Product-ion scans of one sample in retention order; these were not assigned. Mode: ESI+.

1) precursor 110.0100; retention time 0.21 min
68.9824:0.398;
69.9831:0.031;
82.0138:0.219;
83.0604:0.029;
86.9927:0.636;
87.9933:0.047;
93.0446:0.023;
100.0242:0.651;
101.0249:0.054;
105.0032:1.000;
106.0038:0.068

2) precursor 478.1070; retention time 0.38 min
61.9993:0.023;
103.8608:0.022;
142.0863:0.047;
147.0220:0.140;
151.9833:0.165;
152.0565:0.039;
159.0582:0.032;
183.0416:0.030;
184.0968:0.089;
259.1099:0.084;
261.1266:0.022;
278.0604:0.031;
293.0981:0.035;
320.0253:0.026;
380.1307:1.000;
381.1333:0.082;
434.1848:0.025;
478.1073:0.046

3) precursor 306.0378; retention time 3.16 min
62.9821:0.125;
72.0347:0.020;
78.9590:0.029;
116.9924:0.272;
134.9852:0.027;
173.9954:0.029;
175.9751:0.039;
218.9933:0.027;
271.9542:0.024;
306.0374:1.000

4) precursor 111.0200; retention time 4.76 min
69.9342:0.046;
70.9420:0.248;
70.9580:0.086;
77.9987:0.048;
78.9988:0.029;
83.0604:0.051;
87.0040:0.215;
88.0042:1.000;
88.9521:0.073;
89.0018:0.228;
97.0094:0.390;
98.0070:0.122

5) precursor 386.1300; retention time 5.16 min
57.0241:0.038;
64.0334:0.046;
100.9710:0.048;
132.9175:0.056;
156.0110:0.081;
191.1620:0.051;
228.1978:0.054;
229.1080:0.555;
230.1156:0.110;
231.1233:0.104;
386.1270:1.000

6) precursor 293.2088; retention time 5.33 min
59.0352:0.056;
63.0421:0.059;
81.0701:0.074;
91.0942:0.069;
95.0490:0.108;
155.1054:0.101;
191.8660:0.071;
194.9327:0.087;
293.2086:1.000

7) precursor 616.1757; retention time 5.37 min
498.1496:0.153;
499.1532:0.033;
543.1497:0.014;
557.1630:0.538;
558.1655:0.107;
616.1760:1.000

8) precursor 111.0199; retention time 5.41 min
69.9342:0.027;
70.9420:0.294;
70.9580:0.056;
77.9988:0.083;
87.0040:0.487;
88.0042:1.000;
88.9523:0.120;
88.9684:0.025;
89.0019:0.256;
96.0091:0.042;
97.0094:0.386;
98.0070:0.107;
106.0148:0.022

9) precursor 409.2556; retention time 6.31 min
53.0660:0.034;
109.9212:0.055;
111.8744:0.049;
302.3386:0.045;
409.2556:1.000

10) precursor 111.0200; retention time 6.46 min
70.9420:0.148;
72.9372:0.022;
77.9988:0.083;
78.9989:0.028;
87.0040:0.493;
88.0042:1.000;
88.9522:0.055;
89.0018:0.251;
90.9476:0.022;
96.0090:0.034;
97.0094:0.393;
98.0070:0.103

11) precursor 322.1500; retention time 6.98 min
56.9426:0.022;
70.9579:0.023;
72.9373:0.039;
217.1276:0.024;
229.0515:0.024;
277.0893:0.050;
279.1035:0.345;
281.1190:0.669;
282.1226:0.035;
297.1147:0.110;
299.1295:1.000;
300.1329:0.115

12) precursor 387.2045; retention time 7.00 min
56.9652:0.021;
149.0117:0.027;
203.2370:0.026;
267.1618:0.158;
285.1727:1.000;
286.1768:0.042;
303.1837:0.607;
341.1992:0.109;
387.2063:0.119

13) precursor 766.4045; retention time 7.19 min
53.9168:0.022;
55.0536:0.023;
62.9821:0.037;
74.1000:0.024;
84.0069:0.026;
88.9973:0.234;
162.9065:0.059;
273.7401:0.026;
299.1949:1.000;
300.1997:0.037;
338.3472:0.028;
340.9688:0.029;
402.1453:0.129;
416.1249:0.040;
766.3978:0.117

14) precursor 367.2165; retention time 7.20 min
246.9286:0.043;
286.0966:0.045;
293.1777:0.538;
311.1884:1.000;
312.1902:0.165;
329.2000:0.167

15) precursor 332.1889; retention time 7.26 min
54.9202:0.026;
56.9652:0.046;
91.0541:0.052;
163.1495:0.032;
165.8272:0.029;
174.9451:0.030;
285.8503:0.035;
289.3301:0.032;
291.1621:0.531;
292.1670:0.038;
309.1726:1.000;
327.1847:0.054

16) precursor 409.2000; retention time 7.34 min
283.1154:0.023;
331.1354:0.085;
333.1503:0.211;
335.1662:1.000;
336.1685:0.107;
409.2039:0.059

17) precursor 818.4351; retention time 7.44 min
62.9821:0.152;
88.9972:0.184;
162.9067:0.094;
184.0735:0.093;
323.1956:0.032;
325.2108:1.000;
326.2135:0.091;
343.8307:0.021;
428.1603:0.084;
686.9757:0.021

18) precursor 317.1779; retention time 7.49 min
56.9652:0.061;
71.9519:0.014;
110.9750:0.010;
128.9857:0.010;
146.9963:0.010;
171.0320:0.005;
227.0949:0.010;
279.1257:0.011;
317.1781:1.000

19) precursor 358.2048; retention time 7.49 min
56.9650:0.021;
317.1780:1.000;
318.1809:0.111;
335.1885:0.166;
336.1917:0.021

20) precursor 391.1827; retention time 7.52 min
98.0788:0.039;
285.1732:0.507;
286.1756:0.179;
303.1832:0.188;
323.1958:1.000;
324.1975:0.075;
327.0851:0.056

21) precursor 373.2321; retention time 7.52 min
66.8816:0.024;
94.0212:0.033;
152.8737:0.030;
238.7807:0.031;
261.8474:0.031;
333.1510:0.169;
373.2319:1.000

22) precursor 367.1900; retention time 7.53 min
116.9717:0.362;
116.9843:0.200;
131.0000:0.166;
145.0156:0.168;
157.0159:0.061;
158.9947:0.269;
170.9944:0.115;
173.0105:0.540;
174.9896:0.510;
177.0051:0.414;
181.0516:0.157;
185.0105:0.148;
189.0052:0.640;
191.0210:0.131;
203.0213:0.132;
285.1356:0.198;
302.1482:0.172;
303.1461:1.000;
303.1801:0.058;
304.1487:0.067;
321.1569:0.644;
339.1670:0.167

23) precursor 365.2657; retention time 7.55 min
237.7689:0.026;
276.0670:0.029;
281.1203:0.040;
283.1342:0.046;
301.1442:0.335;
309.1498:0.037;
319.1545:0.146;
365.2656:1.000

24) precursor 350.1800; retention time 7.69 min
70.9579:0.034;
72.9373:0.060;
90.9476:0.043;
151.0197:0.022;
237.0572:0.024;
243.0674:0.021;
255.0675:0.028;
257.0819:0.025;
303.1040:0.028;
305.1189:0.128;
307.1346:0.517;
308.1414:0.025;
308.1490:0.024;
309.1502:1.000;
310.1540:0.083;
323.1296:0.022;
325.1454:0.073;
326.1642:0.020;
327.1609:0.776;
328.1650:0.072;
350.1764:0.055

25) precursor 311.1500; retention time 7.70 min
116.9845:0.059;
131.0000:0.312;
140.9841:0.084;
143.0000:0.172;
145.0153:0.083;
153.0210:0.088;
157.0156:0.152;
167.0363:0.100;
170.9947:0.224;
171.0309:0.077;
174.9897:0.532;
181.0516:0.126;
185.0105:0.446;
189.0053:1.000;
195.0672:0.122;
199.0260:0.213;
203.0209:0.457;
209.0833:0.069;
213.0419:0.079;
217.0364:0.089;
293.1774:0.069;
309.1370:0.110

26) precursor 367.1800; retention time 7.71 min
56.9652:0.437;
70.9270:0.039;
90.9765:0.082;
105.0006:0.055;
109.9842:0.045;
152.8792:0.050;
209.0480:0.069;
299.1950:1.000

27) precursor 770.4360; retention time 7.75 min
62.9820:0.045;
88.9973:0.300;
116.9914:0.029;
162.9069:0.131;
301.2106:1.000;
302.2141:0.095;
404.1589:0.256;
405.1628:0.031;
418.1407:0.087;
422.1715:0.040;
459.2916:0.022;
525.1173:0.020;
770.4338:0.102

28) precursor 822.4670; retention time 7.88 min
62.9820:0.073;
88.9973:0.238;
162.9068:0.087;
184.0731:0.022;
325.2100:0.029;
327.2264:1.000;
328.2301:0.087;
428.1576:0.026;
430.1753:0.116;
431.1775:0.023;
444.1532:0.066;
448.1850:0.023;
459.1785:0.028;
822.4700:0.055

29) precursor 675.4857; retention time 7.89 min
319.1937:1.000;
320.1966:0.086;
321.2091:0.421;
322.2129:0.037;
337.2045:0.960;
338.2075:0.078;
339.2202:0.778;
340.2237:0.063;
357.2308:0.040;
360.2211:0.053;
362.2359:0.028;
395.2467:0.143

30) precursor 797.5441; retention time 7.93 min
57.8991:0.052;
184.0733:0.243;
246.0185:0.077;
298.9332:0.074;
321.2112:0.606;
339.2201:1.000;
395.2455:0.437;
441.2516:0.287

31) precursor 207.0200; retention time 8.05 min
84.9595:0.020;
115.9639:1.000;
116.9717:0.045;
133.9744:0.219;
156.9906:0.048;
165.1133:0.066;
165.9902:0.079;
184.0014:0.109

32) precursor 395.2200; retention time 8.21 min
116.9720:0.297;
116.9845:0.161;
131.0000:0.169;
145.0158:0.180;
158.9948:0.353;
170.9945:0.190;
173.0106:0.475;
174.9895:0.512;
177.0053:0.364;
181.0523:0.165;
185.0107:0.130;
187.0255:0.209;
189.0054:0.604;
191.0213:0.131;
195.0676:0.117;
199.0267:0.149;
203.0208:0.201;
209.0837:0.174;
313.1662:0.451;
330.1804:0.138;
331.1772:1.000;
349.1878:0.382

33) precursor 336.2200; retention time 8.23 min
51.9520:0.026;
66.9242:0.025;
122.0157:0.030;
218.8687:0.037;
295.1935:0.190;
313.2044:1.000;
331.2156:0.300;
332.2181:0.036

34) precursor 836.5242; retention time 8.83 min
58.9782:0.024;
86.0964:0.171;
134.0604:0.029;
146.9818:0.046;
167.9788:0.107;
184.0732:1.000;
185.0775:0.061;
194.2042:0.030;
289.7438:0.036;
347.3650:0.029;
588.9669:0.041

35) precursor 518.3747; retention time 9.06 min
57.0702:0.044;
249.0658:0.133;
305.1292:0.406;
306.1334:0.024;
361.1923:1.000;
362.1961:0.097;
417.2545:0.379;
418.2590:0.053;
473.3169:0.259;
474.3201:0.044

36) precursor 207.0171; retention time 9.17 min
58.0656:0.025;
115.9639:1.000;
116.0527:0.036;
116.9721:0.025;
122.9244:0.020;
124.0862:0.023;
133.9744:0.220;
148.0866:0.021;
165.1136:0.115;
165.9908:0.062;
184.0017:0.110;
190.0976:0.033

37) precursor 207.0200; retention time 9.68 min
115.9639:1.000;
133.9744:0.280;
156.9904:0.049;
165.1143:0.039;
165.9904:0.110;
184.0012:0.177

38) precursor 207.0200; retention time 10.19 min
115.9639:1.000;
116.9718:0.027;
133.9744:0.236;
156.9906:0.028;
165.1131:0.030;
165.9905:0.105;
184.0014:0.150

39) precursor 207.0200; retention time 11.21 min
115.9639:1.000;
122.9243:0.033;
133.9747:0.274;
156.9912:0.024;
165.9907:0.074;
184.0011:0.169

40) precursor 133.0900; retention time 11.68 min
55.0218:0.063;
60.9548:0.052;
62.9292:0.060;
64.9275:1.000;
70.0025:0.050;
89.0018:0.483;
89.0595:0.870;
90.0007:0.099;
98.0072:0.233;
105.9534:0.075;
118.9674:0.126;
123.9640:0.954

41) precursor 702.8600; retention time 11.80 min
90.9765:0.517;
158.9639:0.548;
226.9513:1.000;
294.9382:0.035;
362.9264:0.116

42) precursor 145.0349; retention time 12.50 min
55.9348:0.024;
62.9294:0.156;
72.9373:0.043;
84.9596:0.101;
90.9476:0.043;
97.0075:0.048;
103.9554:0.125;
118.9670:0.099;
121.9659:0.997;
122.0190:1.000;
126.9551:0.086

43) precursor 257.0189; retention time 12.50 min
72.9373:0.063;
111.0890:1.000;
115.9790:0.065;
178.8933:0.103;
189.0323:0.374;
195.8954:0.335;
196.8943:0.064;
213.9059:0.108;
251.8859:0.241;
252.8473:0.093

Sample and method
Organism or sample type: Mus musculus
MS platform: Q Exactive
Preparation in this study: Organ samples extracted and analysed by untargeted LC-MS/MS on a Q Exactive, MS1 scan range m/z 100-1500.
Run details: sex: female; material: trachea
Title: ABX 3D Mouse Plates 22-28
Tags: 3DMouse
